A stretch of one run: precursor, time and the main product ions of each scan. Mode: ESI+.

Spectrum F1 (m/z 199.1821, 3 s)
M/Z        I
---------------------
55.9348    151
74.0966    214
88.9683    254
90.9476    78
100.0757   60
107.9504   83
125.9610   121
128.9508   999
135.9454   372
146.9613   708
153.9559   257
155.9748   100
158.9611   339
176.9827   312
177.9565   94
194.9435   170
194.9912   78
199.1806   76

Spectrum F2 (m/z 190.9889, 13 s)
M/Z        I
---------------------
73.0285    41
100.0242   112
105.0031   42
110.0084   90
128.0192   999
146.0297   187

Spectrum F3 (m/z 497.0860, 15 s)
M/Z        I
---------------------
85.0284    93
154.9415   91
172.9522   133
196.9521   344
214.9628   895
217.0190   177
226.9625   247
232.9730   105
241.0037   71
244.9729   267
245.0500   428
255.0193   80
256.9735   108
316.9936   999
317.9969   75
335.0095   120
345.0516   74
365.1031   86

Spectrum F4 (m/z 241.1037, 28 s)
M/Z        I
---------------------
71.0494    545
84.0807    999
85.0283    527
87.0441    528
90.9476    484
95.0489    538
99.0439    473
107.0491   462
125.0975   646
155.0724   594
161.9607   483
163.0408   442
179.0721   637
181.0495   907
191.9741   487
195.0677   558
196.0607   443
223.0625   985

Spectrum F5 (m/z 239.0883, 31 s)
M/Z        I
---------------------
84.0808    116
87.0441    95
95.0492    81
125.0961   88
150.0549   102
154.0517   63
170.0830   62
181.0488   116
193.0518   60
193.1361   59
194.9436   89
215.9168   67
217.9595   90
221.0796   77
222.0767   95
222.1157   104
223.0616   117
239.0884   999

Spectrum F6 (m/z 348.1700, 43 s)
M/Z        I
---------------------
85.0284    147
97.0286    64
127.0403   45
145.0499   61
151.0752   999
152.0785   107
169.0860   60
303.0906   44
337.0043   40

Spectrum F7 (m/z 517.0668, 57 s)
M/Z        I
---------------------
139.0408   62
237.9594   64
252.9824   57
264.9830   84
265.9911   95
277.9898   47
314.9981   73
316.0064   80
325.0050   68
334.0197   61
343.9974   999
345.0016   195
362.0077   151
363.0200   63
476.0482   73

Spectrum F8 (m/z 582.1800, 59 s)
M/Z        I
---------------------
123.0453   93
139.0403   102
151.0390   231
303.0850   999
304.0899   184

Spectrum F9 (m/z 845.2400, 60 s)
M/Z        I
---------------------
123.0440   433
139.0390   999
147.0459   66
165.0549   199
291.0852   891
292.0943   125

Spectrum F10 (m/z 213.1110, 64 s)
M/Z        I
---------------------
88.0757    174
95.0491    162
107.0854   451
109.0647   225
123.0804   253
125.0597   234
131.0857   183
135.0803   241
139.0391   160
149.0960   314
151.0392   207
151.0752   711
153.0909   318
167.0335   219
169.0858   999
177.0909   350
195.1015   900
213.1099   518

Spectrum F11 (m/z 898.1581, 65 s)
M/Z        I
---------------------
130.0639   58
139.0401   131
325.0040   89
343.9978   999
345.0070   385
476.0450   93

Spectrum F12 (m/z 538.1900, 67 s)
M/Z        I
---------------------
123.0456   74
139.0407   64
151.0388   265
303.0851   999
304.0884   244

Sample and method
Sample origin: Homo sapiens
Mass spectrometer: Q Exactive
Preparation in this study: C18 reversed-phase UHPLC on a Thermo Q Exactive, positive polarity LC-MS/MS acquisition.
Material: feces
Method: C18 RP-UHPLC, positive mode, Q Exactive
Project: ONR HumanStudy
Accession: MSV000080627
